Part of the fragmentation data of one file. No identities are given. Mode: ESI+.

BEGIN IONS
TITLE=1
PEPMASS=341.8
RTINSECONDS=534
257.0 100
324.3 57
217.0 43
283.4 22
323.3 13
210.2 11
229.2 7
331.9 5
245.2 4
126.0 3
END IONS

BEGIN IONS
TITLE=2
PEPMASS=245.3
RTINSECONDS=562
227.0 100
147.0 61
217.0 58
226.0 55
181.0 27
228.0 18
129.0 14
120.0 13
185.1 7
130.0 5
END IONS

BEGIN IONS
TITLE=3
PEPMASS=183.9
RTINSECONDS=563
166.0 100
155.1 98
109.0 92
143.0 82
70.0 61
164.9 61
137.1 49
154.0 47
98.9 38
167.1 30
END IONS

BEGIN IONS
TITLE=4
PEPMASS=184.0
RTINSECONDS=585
165.9 100
143.0 91
108.9 90
155.0 81
165.0 77
69.9 72
137.1 49
167.0 37
154.0 36
99.0 31
END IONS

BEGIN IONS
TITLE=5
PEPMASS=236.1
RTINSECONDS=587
166.0 100
207.0 65
162.0 53
109.9 46
217.0 21
190.0 20
217.9 13
137.9 11
69.8 9
191.1 8
END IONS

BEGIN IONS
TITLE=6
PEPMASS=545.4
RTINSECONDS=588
527.2 100
528.5 97
365.1 27
526.2 24
331.2 16
316.2 15
449.3 10
510.4 9
230.1 7
509.4 6
END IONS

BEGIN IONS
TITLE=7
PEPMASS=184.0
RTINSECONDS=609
165.9 100
155.1 78
108.9 77
142.9 65
164.9 61
69.9 53
137.0 46
154.0 40
99.0 29
167.1 27
END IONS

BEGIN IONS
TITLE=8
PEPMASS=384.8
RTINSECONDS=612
202.9 100
203.9 87
367.2 39
366.2 33
229.2 17
368.2 15
215.1 12
230.2 11
205.0 10
375.7 10
END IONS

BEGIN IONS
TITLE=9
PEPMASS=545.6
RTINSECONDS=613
528.4 100
527.2 84
365.1 21
526.2 15
376.2 11
316.2 9
510.4 9
431.2 8
535.9 8
427.4 7
END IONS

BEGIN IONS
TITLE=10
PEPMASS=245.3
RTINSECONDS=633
227.0 100
147.0 62
226.0 52
217.0 47
181.1 25
228.0 18
129.0 13
120.0 9
148.0 7
130.0 5
END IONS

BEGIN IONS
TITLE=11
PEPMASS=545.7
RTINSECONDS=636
528.3 100
527.2 67
526.3 15
365.1 15
331.2 14
316.2 13
376.1 7
449.4 7
230.1 6
447.3 6
END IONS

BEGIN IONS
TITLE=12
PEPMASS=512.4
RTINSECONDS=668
365.1 100
494.3 81
493.2 32
366.2 28
495.3 24
331.0 15
349.1 8
477.1 7
496.2 7
169.1 6
END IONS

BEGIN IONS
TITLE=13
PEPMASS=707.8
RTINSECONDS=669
365.0 100
571.4 20
689.4 15
690.5 9
688.4 8
591.4 6
572.4 5
691.4 4
592.3 3
561.5 2
END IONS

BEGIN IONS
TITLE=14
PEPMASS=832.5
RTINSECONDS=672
574.5 100
573.5 46
559.4 24
575.5 23
560.5 20
588.3 18
814.5 17
813.6 15
690.3 12
561.5 10
END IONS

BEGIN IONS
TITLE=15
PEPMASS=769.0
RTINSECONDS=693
751.3 100
650.3 96
568.3 95
750.4 62
668.4 34
651.4 26
733.5 20
649.4 16
667.3 14
454.2 13
END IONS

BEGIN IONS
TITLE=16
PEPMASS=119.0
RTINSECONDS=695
71.8 100
57.8 57
58.8 47
90.9 22
93.0 15
72.9 9
102.9 7
END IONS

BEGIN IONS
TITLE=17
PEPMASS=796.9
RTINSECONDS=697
779.5 100
678.3 99
596.3 92
778.3 44
696.3 34
679.5 32
761.5 21
454.2 16
554.3 15
680.5 15
END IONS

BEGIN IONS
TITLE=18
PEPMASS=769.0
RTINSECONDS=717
751.3 100
650.3 99
568.3 92
750.4 55
668.3 33
651.3 32
733.4 20
667.4 16
749.5 14
554.3 14
END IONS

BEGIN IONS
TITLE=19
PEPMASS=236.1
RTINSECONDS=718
165.9 100
207.0 62
162.1 53
109.9 43
190.0 19
217.0 17
137.8 12
218.0 10
208.1 9
166.9 9
END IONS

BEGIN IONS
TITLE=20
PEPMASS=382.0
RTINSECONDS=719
364.1 100
363.2 92
365.2 38
285.2 34
337.2 17
235.1 14
371.9 13
191.2 9
268.2 8
253.2 7
END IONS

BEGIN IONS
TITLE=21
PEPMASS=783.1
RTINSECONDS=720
765.3 100
664.3 94
582.3 82
764.4 45
682.4 38
665.4 24
747.5 20
454.2 15
681.5 11
766.5 11
END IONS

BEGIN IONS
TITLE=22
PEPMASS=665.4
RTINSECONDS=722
565.3 100
636.4 77
566.3 11
637.4 10
548.3 3
537.5 2
END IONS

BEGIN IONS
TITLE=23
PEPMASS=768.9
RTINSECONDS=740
751.3 100
650.2 96
568.3 80
750.4 61
668.3 34
651.4 34
733.5 22
649.3 15
454.2 15
554.4 14
END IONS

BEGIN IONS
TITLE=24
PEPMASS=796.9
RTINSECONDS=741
678.3 100
779.4 94
596.4 84
778.4 48
696.3 35
679.3 26
761.4 20
554.3 15
454.2 13
695.4 12
END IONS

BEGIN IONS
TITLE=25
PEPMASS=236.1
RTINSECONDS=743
166.0 100
207.0 67
162.0 55
109.9 44
189.9 21
217.0 20
137.9 13
218.0 11
208.0 10
167.0 10
END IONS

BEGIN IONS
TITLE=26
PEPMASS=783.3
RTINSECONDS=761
765.3 100
664.2 82
582.3 74
764.4 43
682.5 34
665.3 29
747.5 18
554.3 15
766.5 13
454.2 13
END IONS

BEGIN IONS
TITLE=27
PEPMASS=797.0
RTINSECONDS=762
596.3 100
779.4 98
678.3 92
778.4 47
696.3 32
679.4 30
454.1 19
761.4 16
695.3 12
650.4 10
END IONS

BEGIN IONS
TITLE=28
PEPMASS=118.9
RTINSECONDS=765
71.8 100
57.8 47
58.8 42
90.9 15
73.0 3
101.0 2
END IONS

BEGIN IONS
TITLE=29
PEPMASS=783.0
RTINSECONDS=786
765.5 100
664.3 90
582.4 83
764.5 44
682.4 44
665.4 23
747.4 20
454.2 14
681.4 11
554.3 10
END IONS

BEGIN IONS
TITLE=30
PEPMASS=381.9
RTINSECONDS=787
364.1 100
363.2 68
365.2 45
267.1 24
337.2 14
366.2 13
321.1 10
352.3 9
234.9 9
268.2 9
END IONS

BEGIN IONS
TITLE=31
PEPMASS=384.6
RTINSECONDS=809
203.9 100
202.9 85
229.2 55
366.3 36
365.2 31
367.2 20
287.2 12
230.2 9
354.2 7
286.2 7
END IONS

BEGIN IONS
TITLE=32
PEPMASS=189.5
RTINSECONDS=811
146.9 100
172.0 47
171.0 31
146.1 26
143.1 17
144.0 16
161.1 14
162.1 12
145.1 11
173.1 11
END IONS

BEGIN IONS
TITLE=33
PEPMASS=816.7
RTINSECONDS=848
559.4 100
573.5 44
537.5 21
545.5 18
551.5 13
560.5 13
587.4 6
561.4 6
797.4 4
547.4 3
END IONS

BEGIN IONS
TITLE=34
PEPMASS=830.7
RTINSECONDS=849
573.4 100
559.4 34
587.5 28
572.4 28
551.4 18
574.5 18
811.5 13
571.5 11
575.5 10
537.5 9
END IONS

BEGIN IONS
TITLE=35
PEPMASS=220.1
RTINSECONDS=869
176.1 100
201.1 92
202.0 68
177.0 62
203.1 53
159.0 47
117.0 37
133.0 29
191.1 26
192.1 23
END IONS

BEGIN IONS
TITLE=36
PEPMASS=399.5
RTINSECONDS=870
250.0 100
381.2 77
380.2 64
382.2 54
298.1 39
229.2 32
286.2 12
301.2 11
251.2 11
390.5 10
END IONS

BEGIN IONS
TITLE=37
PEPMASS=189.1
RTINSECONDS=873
145.9 100
146.9 13
144.0 11
169.9 6
171.0 6
123.9 4
172.0 4
162.0 2
END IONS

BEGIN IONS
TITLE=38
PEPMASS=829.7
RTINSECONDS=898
573.5 100
551.5 34
572.5 29
574.6 28
559.4 26
587.4 20
560.5 16
565.5 8
586.5 4
552.5 3
END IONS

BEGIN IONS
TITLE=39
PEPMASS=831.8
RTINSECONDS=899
574.4 100
573.5 53
560.5 46
552.5 33
575.5 33
559.5 25
551.6 17
561.6 16
589.5 16
588.6 12
END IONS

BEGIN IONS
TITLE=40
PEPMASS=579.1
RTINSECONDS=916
561.4 100
560.2 87
321.2 42
463.3 38
562.3 33
322.2 27
534.3 26
535.2 22
335.2 22
299.3 19
END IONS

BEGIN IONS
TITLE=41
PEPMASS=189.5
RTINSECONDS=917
147.0 100
172.1 41
170.9 31
162.1 24
146.0 24
144.1 21
161.0 19
143.0 15
145.1 8
148.0 8
END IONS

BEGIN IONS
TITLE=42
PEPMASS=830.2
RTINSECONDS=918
573.4 100
811.4 45
559.5 37
574.4 35
572.4 30
587.4 25
551.6 22
571.5 22
812.3 20
560.6 13
END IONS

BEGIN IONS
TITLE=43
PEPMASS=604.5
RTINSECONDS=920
489.2 100
587.1 52
586.3 49
490.3 44
335.3 41
505.2 35
347.1 31
244.1 29
407.3 29
313.2 24
END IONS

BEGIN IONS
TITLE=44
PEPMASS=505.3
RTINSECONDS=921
390.2 100
407.3 17
408.3 11
391.2 10
244.1 2
END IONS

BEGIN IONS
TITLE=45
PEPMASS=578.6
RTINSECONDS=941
560.4 100
462.2 88
321.2 88
559.2 78
561.3 77
335.2 67
327.2 48
299.2 45
313.3 41
463.2 39
END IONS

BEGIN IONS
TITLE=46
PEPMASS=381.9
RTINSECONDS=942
363.1 100
364.2 97
365.2 50
235.3 48
292.0 27
325.2 19
269.1 17
284.2 15
373.6 14
340.2 14
END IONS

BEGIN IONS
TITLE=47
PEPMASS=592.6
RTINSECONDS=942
574.3 100
575.3 60
573.2 50
478.2 46
335.2 39
576.4 24
313.3 24
321.3 18
522.3 18
477.3 17
END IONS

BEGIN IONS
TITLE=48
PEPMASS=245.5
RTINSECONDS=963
217.1 100
227.1 75
181.0 49
228.1 44
120.0 25
147.0 13
148.0 11
218.2 10
185.0 8
229.2 6
END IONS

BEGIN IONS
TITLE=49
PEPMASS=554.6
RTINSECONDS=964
326.2 100
343.1 49
325.1 41
244.0 26
536.2 22
440.1 18
535.3 15
327.2 13
537.3 8
229.1 8
END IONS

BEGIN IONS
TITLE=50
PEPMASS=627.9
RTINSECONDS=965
383.2 100
384.2 18
229.1 10
608.2 9
609.3 8
610.2 7
415.2 6
365.3 4
366.3 3
529.4 3
END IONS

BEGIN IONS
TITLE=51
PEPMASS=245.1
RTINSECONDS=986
227.0 100
146.9 62
226.1 62
217.0 46
181.0 22
228.0 14
129.0 13
120.0 10
148.0 7
185.1 5
END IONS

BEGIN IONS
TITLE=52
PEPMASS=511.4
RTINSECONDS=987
365.1 100
493.2 58
494.2 52
492.1 18
382.2 15
476.3 12
364.2 9
331.1 9
466.4 9
213.1 8
END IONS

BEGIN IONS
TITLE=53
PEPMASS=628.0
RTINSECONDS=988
383.2 100
384.3 21
609.3 12
229.1 12
608.3 8
415.3 6
610.3 6
512.3 4
365.2 4
399.2 3
END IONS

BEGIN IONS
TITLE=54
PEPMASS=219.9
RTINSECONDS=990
201.1 100
176.0 95
202.0 78
177.1 56
116.9 54
158.9 45
203.1 35
132.9 31
191.0 24
149.0 17
END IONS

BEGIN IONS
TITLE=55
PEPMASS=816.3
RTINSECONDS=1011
559.4 100
573.5 42
560.4 32
537.6 21
545.5 21
558.5 15
572.4 14
546.6 11
551.5 10
574.5 10
END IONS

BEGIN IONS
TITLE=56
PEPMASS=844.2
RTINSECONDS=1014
587.4 100
573.4 64
603.4 56
574.4 37
586.4 35
588.5 29
744.4 25
565.5 22
572.5 20
585.4 18
END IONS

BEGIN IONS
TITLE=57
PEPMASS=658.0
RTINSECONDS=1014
556.3 100
639.3 70
595.3 57
557.4 33
640.3 25
613.2 24
596.4 19
614.2 10
449.2 8
336.2 7
END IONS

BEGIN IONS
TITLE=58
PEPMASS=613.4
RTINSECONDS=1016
556.3 100
405.2 59
595.3 41
292.1 30
557.4 16
596.3 7
459.1 6
538.3 3
END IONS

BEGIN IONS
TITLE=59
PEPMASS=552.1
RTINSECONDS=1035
239.2 100
221.1 96
439.2 37
225.1 22
165.1 19
207.2 16
295.3 16
533.2 14
253.1 13
238.3 12
END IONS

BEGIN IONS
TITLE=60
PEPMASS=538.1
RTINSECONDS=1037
239.2 100
225.1 82
221.1 78
207.1 64
520.2 44
281.3 43
165.1 25
299.3 14
521.2 13
519.3 13
END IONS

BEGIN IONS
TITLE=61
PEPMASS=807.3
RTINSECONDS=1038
549.4 100
550.5 53
551.4 48
537.4 37
563.5 35
535.5 28
564.5 26
538.5 22
552.5 20
536.6 11
END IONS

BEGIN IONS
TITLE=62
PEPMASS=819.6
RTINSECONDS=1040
563.5 100
551.5 71
565.6 37
549.5 36
562.5 28
577.5 21
800.4 17
561.6 17
801.4 12
537.5 12
END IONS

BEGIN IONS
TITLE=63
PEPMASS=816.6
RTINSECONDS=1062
559.4 100
573.4 46
537.4 25
560.5 21
545.3 19
572.4 16
558.4 13
551.5 13
546.4 9
571.5 8
END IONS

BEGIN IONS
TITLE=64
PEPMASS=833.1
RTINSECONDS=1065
575.5 100
574.5 57
561.5 33
573.5 32
589.5 27
559.5 22
553.6 18
560.6 17
576.4 15
552.5 12
END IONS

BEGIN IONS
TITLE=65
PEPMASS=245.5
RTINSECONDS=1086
217.0 100
227.0 61
181.0 41
228.1 36
147.0 18
120.0 16
185.0 15
226.1 11
148.1 11
218.0 10
END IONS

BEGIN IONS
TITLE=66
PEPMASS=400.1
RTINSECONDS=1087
250.0 100
382.1 64
381.1 54
298.1 45
229.1 23
383.2 18
286.2 12
251.1 11
284.1 10
268.1 10
END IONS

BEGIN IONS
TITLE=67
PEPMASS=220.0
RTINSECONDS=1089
176.1 100
201.0 75
202.1 60
158.9 49
177.1 46
117.0 43
133.0 34
203.1 32
192.1 27
191.1 20
END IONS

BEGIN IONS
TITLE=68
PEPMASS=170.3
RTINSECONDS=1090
151.9 100
150.9 16
141.1 13
152.9 13
95.0 8
69.9 7
142.0 4
123.0 4
98.9 2
124.1 2
END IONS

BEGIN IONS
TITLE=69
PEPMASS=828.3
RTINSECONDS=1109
571.4 100
585.4 48
573.4 43
559.4 39
572.5 37
549.6 20
551.4 15
557.4 15
586.5 15
574.5 14
END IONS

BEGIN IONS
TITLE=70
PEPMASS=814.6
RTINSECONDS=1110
559.4 100
571.3 61
557.4 53
573.4 40
537.4 33
545.4 31
558.5 19
572.4 17
560.4 13
551.5 13
END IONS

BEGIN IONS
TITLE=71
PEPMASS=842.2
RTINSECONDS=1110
585.4 100
573.5 72
571.4 49
586.4 45
587.4 35
572.4 32
563.5 23
551.5 23
599.5 22
574.5 17
END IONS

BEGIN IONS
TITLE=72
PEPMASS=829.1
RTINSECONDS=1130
573.4 100
571.4 72
559.4 53
572.5 29
585.4 28
551.5 26
587.5 15
549.5 13
574.6 12
557.5 11
END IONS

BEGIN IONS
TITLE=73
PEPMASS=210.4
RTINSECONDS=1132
183.1 100
193.1 97
169.0 91
181.1 72
125.0 41
194.1 41
192.1 34
84.0 24
69.9 24
164.1 23
END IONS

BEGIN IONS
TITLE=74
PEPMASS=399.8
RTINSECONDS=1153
250.1 100
382.2 86
381.2 59
298.1 51
251.1 23
229.1 22
286.2 18
391.1 16
383.2 16
390.3 14
END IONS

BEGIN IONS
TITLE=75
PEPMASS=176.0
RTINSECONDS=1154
157.0 100
158.0 76
158.9 47
59.8 42
115.9 29
129.9 22
112.0 3
114.1 2
147.0 2
69.9 2
END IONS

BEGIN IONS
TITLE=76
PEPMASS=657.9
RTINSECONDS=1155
556.2 100
639.2 77
595.3 56
557.2 30
640.3 30
613.3 26
596.3 19
638.4 10
614.4 9
449.3 9
END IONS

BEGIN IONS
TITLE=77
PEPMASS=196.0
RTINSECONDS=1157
167.0 100
124.9 13
168.0 10
97.9 6
152.9 5
70.0 3
169.1 2
END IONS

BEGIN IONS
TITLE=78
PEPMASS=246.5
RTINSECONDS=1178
229.1 100
228.0 95
219.1 64
218.1 51
201.1 25
217.1 21
148.0 16
202.0 16
230.0 14
215.0 10
END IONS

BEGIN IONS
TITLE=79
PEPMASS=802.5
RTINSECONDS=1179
545.3 100
559.4 70
573.4 24
546.4 23
523.5 19
537.4 19
560.6 16
531.5 8
524.5 7
558.5 6
END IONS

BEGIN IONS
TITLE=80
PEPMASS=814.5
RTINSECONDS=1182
571.4 100
559.4 88
557.4 86
545.5 41
558.4 30
572.4 30
537.5 24
585.5 22
535.5 20
549.5 19
END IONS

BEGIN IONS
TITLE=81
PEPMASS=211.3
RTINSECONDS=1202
183.0 100
166.1 66
193.0 52
194.0 32
184.1 29
168.9 28
192.1 12
69.9 10
126.1 8
146.0 8
END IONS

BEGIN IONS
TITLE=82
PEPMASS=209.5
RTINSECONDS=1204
181.0 100
125.0 56
192.1 34
84.0 30
153.0 28
191.1 27
182.1 13
166.0 11
173.1 8
70.0 8
END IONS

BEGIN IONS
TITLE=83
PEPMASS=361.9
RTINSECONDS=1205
344.2 100
281.0 51
343.1 49
249.2 31
345.1 24
231.1 22
214.0 17
353.0 15
272.1 14
329.1 11
END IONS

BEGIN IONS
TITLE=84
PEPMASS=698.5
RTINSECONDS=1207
551.4 100
552.4 35
680.4 20
681.4 7
550.4 6
360.3 5
553.5 5
679.3 4
313.3 2
END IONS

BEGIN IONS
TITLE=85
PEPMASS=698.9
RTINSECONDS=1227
551.5 100
552.5 36
360.4 36
680.4 32
361.4 13
681.5 13
553.5 10
653.4 4
679.4 4
654.3 3
END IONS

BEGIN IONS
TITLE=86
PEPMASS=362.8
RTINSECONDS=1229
344.2 100
345.3 43
231.1 31
273.0 26
272.1 23
316.3 11
330.2 10
182.1 9
318.2 9
332.2 9
END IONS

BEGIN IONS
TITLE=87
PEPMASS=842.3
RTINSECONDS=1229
585.4 100
573.4 59
586.5 55
571.5 48
572.4 37
587.5 34
563.5 21
599.5 19
551.5 16
574.5 16
END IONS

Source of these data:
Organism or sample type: Streptomyces coelicolor
Acquired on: LTQ FT
Preparation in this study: nanoDESI-MS directly from colonies on agar; polar and non-polar extraction solvents; LTQ FT instrument.
Method: nanoDESI-MS non-polar
Time: day 4
Treatment: untreated control
Material: colony on agar
Data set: Streptomyces coelicolor vs. bacterial signaling molecules
Repository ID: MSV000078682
